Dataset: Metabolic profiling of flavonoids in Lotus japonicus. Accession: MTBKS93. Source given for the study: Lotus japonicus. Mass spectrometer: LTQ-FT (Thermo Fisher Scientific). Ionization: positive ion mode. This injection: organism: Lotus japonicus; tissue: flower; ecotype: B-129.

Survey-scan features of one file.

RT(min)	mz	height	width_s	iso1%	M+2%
6.22	634.2234	3.7e4	8	25	-
6.23	487.1684	9.5e4	9	18	-
6.23	681.2497	2.6e4	9	-	-
6.25	687.1794	2.9e4	7	-	-
6.26	525.1246	4.5e4	9	25	-
6.26	705.1899	3.7e4	10	30	-
6.26	363.0705	3.2e4	9	-	-
6.26	361.1551	3.1e4	12	-	-
6.26	376.1469	2.8e4	7	-	-
6.28	294.2652	1.2e5	6	-	-
6.28	543.1354	7.7e4	12	20	-
6.28	527.1612	3.0e4	9	-	-
6.28	684.2602	2.6e4	10	29	-
6.30	522.2059	5.6e4	10	16	-
6.30	885.2553	3.3e4	10	-	-
6.30	464.1457	2.5e4	7	-	-
6.31	505.1791	9.2e4	8	20	-
6.31	358.1360	6.5e4	8	-	-
6.31	266.2338	4.6e4	7	-	-
6.31	343.1251	4.3e4	9	-	-
6.31	383.1179	2.6e4	12	-	-
6.33	702.2709	9.1e4	10	25	-
6.33	287.1631	8.9e4	8	-	-
6.34	723.2006	1.4e5	10	26	-
6.34	365.1071	9.2e4	12	-	-
6.34	707.2262	8.0e4	9	27	-
6.34	252.2180	4.0e4	6	-	-
6.34	475.1796	3.0e4	14	20	-
6.35	519.1808	1.6e5	8	17	-
6.35	476.1998	4.5e4	6	-	-
6.35	382.2818	3.7e4	7	-	-
6.35	380.1093	3.2e4	14	35	-
6.35	461.1363	2.8e4	6	29	-
6.35	570.2063	2.7e4	8	-	-
6.40	287.1631	9.9e4	5	-	-
6.40	251.0771	6.0e4	4	-	-
6.40	611.2066	5.0e4	8	28	-
6.40	275.1250	4.2e4	6	-	-
6.40	629.1363	3.4e4	9	-	-
6.40	699.2601	3.1e4	9	22	-
6.40	737.2159	2.6e4	9	-	-
6.40	533.1966	2.5e4	7	-	-
6.42	395.0969	1.2e5	7	11	7
6.42	266.2337	6.9e4	12	-	-
6.42	286.1145	6.5e4	5	11	-
6.42	291.0699	6.3e4	5	-	-
6.42	445.1435	3.8e4	7	-	-
6.42	811.4238	3.0e4	12	-	-
6.42	633.1888	2.4e4	12	30	-
6.42	649.1630	2.3e4	13	-	-
6.43	374.1674	6.9e4	7	16	-
6.43	271.1891	6.6e4	11	17	-
6.43	379.1228	3.8e4	7	-	-
6.45	810.4206	7.4e4	12	79	-
6.45	252.2180	6.7e4	7	-	-
6.45	625.2225	5.7e4	6	19	-
6.45	250.2105	3.0e4	16	-	-
6.46	291.0699	8.2e4	5	-	-
6.46	286.1145	7.9e4	4	9	-
6.46	269.0879	5.5e4	7	-	-
6.46	814.9935	4.3e4	7	30	91
6.46	559.1512	3.6e4	7	-	-
6.48	322.2236	1.4e5	3	-	-
6.48	537.1691	1.1e5	7	17	-
6.48	427.0973	5.5e4	7	-	-
6.48	272.1352	3.2e4	5	-	-
6.48	1101.7057	2.6e4	19	66	24
6.48	575.1253	2.4e4	7	-	-
6.49	293.0646	1.2e5	6	8	7
6.49	255.1086	3.8e4	6	-	-
6.49	277.0906	3.5e4	6	-	-
6.51	472.2050	6.4e4	6	-	-
6.51	364.2657	4.7e4	5	20	26
6.53	499.2197	7.7e4	5	-	-
6.53	323.2274	4.4e4	11	-	-
6.53	635.1840	3.1e4	6	-	-
6.53	706.2452	2.3e4	5	33	-
6.54	461.2633	8.5e4	4	-	-
6.54	353.1573	3.7e4	6	-	-
6.54	619.2098	2.3e4	5	-	-
6.56	313.2501	4.3e4	8	-	-
6.59	400.1555	3.3e4	5	-	-
6.59	506.3508	2.7e4	10	32	-
6.64	620.2442	1.0e5	11	22	-
6.64	440.1788	4.0e4	7	16	-
6.65	294.2653	5.2e4	5	-	-
6.67	649.2232	1.2e5	7	25	5
6.68	487.1686	1.0e5	8	19	-
6.68	667.2340	4.6e4	8	27	-
6.68	342.1412	3.7e4	8	12	-
6.70	388.1834	5.9e4	12	17	-
6.70	523.1902	3.9e4	10	-	-
6.70	847.3002	3.3e4	8	30	-
6.70	684.2606	2.4e4	9	23	-
6.71	685.2445	1.1e5	11	25	7
6.71	522.2060	8.1e4	9	17	-
6.71	505.1793	7.2e4	10	-	-
6.71	543.1355	6.9e4	8	17	11
6.71	1027.3657	5.3e4	9	44	14
6.71	266.2338	3.4e4	5	-	-
6.71	845.3314	2.3e4	8	-	-
6.73	527.1613	3.6e4	8	14	-
6.73	250.2105	2.8e4	6	-	-
6.75	287.1631	7.9e4	5	-	-
6.76	1044.3921	9.1e4	11	42	14
6.76	1065.3218	6.6e4	10	43	11
6.76	490.2157	6.2e4	7	17	-
6.76	1049.3476	5.9e4	12	42	17
6.76	814.9940	4.9e4	24	30	96
6.76	666.2497	4.3e4	7	29	-
6.76	383.0794	2.8e4	18	-	-
6.76	818.9883	2.3e4	20	-	-
6.78	875.2788	4.5e4	7	61	-
6.78	704.2182	4.1e4	8	47	-
6.78	533.1582	3.7e4	8	45	-
6.78	480.9864	2.7e4	35	-	-
6.79	1188.4371	5.9e4	6	45	-
6.79	252.0979	3.7e4	7	22	-
6.79	252.0989	3.4e4	7	25	-
6.81	272.1137	7.0e4	4	-	-
6.81	410.2770	5.2e4	7	-	-
6.82	754.2665	5.8e4	7	24	-
6.82	475.1796	3.7e4	14	18	-
6.82	518.2109	2.5e4	6	-	-
6.84	266.2338	8.8e4	8	-	-
6.84	252.2180	8.0e4	8	-	-
6.84	358.2605	2.3e4	6	-	-
6.86	631.1522	5.5e4	8	26	-
6.87	255.0986	9.2e4	4	-	-
6.87	610.2224	6.4e4	7	23	-
6.87	615.1779	4.1e4	8	26	-
6.87	542.1631	2.4e4	7	53	-
6.89	585.1038	2.5e4	8	-	-
6.90	271.1891	1.0e5	13	-	-
6.90	335.0652	5.7e4	3	-	-
6.90	1101.7058	2.6e4	27	-	-
6.92	295.2685	4.6e4	4	-	-
6.92	250.2105	3.9e4	12	-	-
6.92	322.2966	2.5e4	14	-	-
6.93	379.0403	4.1e4	27	-	-
6.95	335.0654	1.3e5	6	11	-
6.95	571.2377	8.9e4	7	25	-
6.95	252.2180	7.8e4	13	14	-
6.95	1027.3907	6.0e4	8	44	-
6.95	677.1843	5.3e4	7	26	-
6.97	543.1351	1.1e5	7	18	6
6.97	287.1631	1.0e5	12	-	-
6.97	522.2056	9.3e4	8	19	-
6.98	527.1610	9.7e4	8	19	-
6.98	469.3561	5.4e4	10	28	-
6.98	332.1467	2.3e4	7	-	-
7.00	271.1891	1.3e5	6	12	-
7.00	266.2337	1.1e5	17	-	-
7.00	250.2104	3.8e4	8	-	-
7.01	810.4206	9.1e4	22	80	-
7.03	263.0175	5.0e4	6	-	-
7.05	448.2425	3.0e4	6	-	-
7.06	437.3244	3.4e4	7	-	-
7.06	811.4238	3.0e4	22	-	-
7.06	490.1792	3.0e4	9	-	-
7.06	367.1477	2.8e4	7	-	-
7.08	263.0175	6.4e4	5	-	-
7.08	257.0357	6.3e4	5	12	37
7.08	667.2333	3.3e4	9	24	-
7.08	304.2132	2.6e4	5	-	-
7.08	511.1087	2.5e4	8	-	-
7.09	537.0130	6.8e4	7	20	51
7.09	613.1624	2.3e4	6	-	-
7.11	457.1187	8.0e4	6	-	-
7.11	535.0156	5.2e4	8	23	-
7.11	385.1359	4.7e4	5	-	-
7.11	608.2071	4.4e4	4	21	-
7.11	434.1349	4.1e4	5	-	-
7.11	566.1783	3.7e4	6	-	-
7.11	629.1367	3.4e4	6	23	-
7.11	473.0928	3.2e4	5	-	-
7.11	459.1136	2.8e4	6	-	-
7.11	573.1698	2.6e4	6	-	-
7.11	707.1263	2.6e4	4	-	-
7.12	255.0979	6.8e4	5	-	-
7.12	744.0876	4.8e4	6	-	-
7.14	346.1625	4.4e4	4	-	-
7.14	263.0885	4.1e4	5	-	-
7.14	783.2453	3.8e4	6	-	-
7.14	351.0704	2.3e4	6	-	-
7.15	361.1179	8.0e4	4	-	-
7.15	367.1187	5.9e4	4	-	-
7.15	278.0883	5.5e4	5	-	-
7.15	423.3086	5.4e4	5	-	-
7.15	256.1020	4.8e4	3	-	-
7.15	624.2388	4.3e4	6	-	-
7.15	272.0889	3.9e4	4	-	-
7.15	330.1409	3.7e4	6	-	-
7.15	441.1131	3.6e4	5	-	-
7.15	645.1676	3.3e4	6	-	-
7.15	622.2229	2.7e4	7	-	-
7.15	276.1202	2.3e4	4	-	-
7.17	392.1682	8.1e4	5	-	-
7.17	348.0719	7.7e4	5	-	-
7.17	325.1144	7.3e4	5	-	-
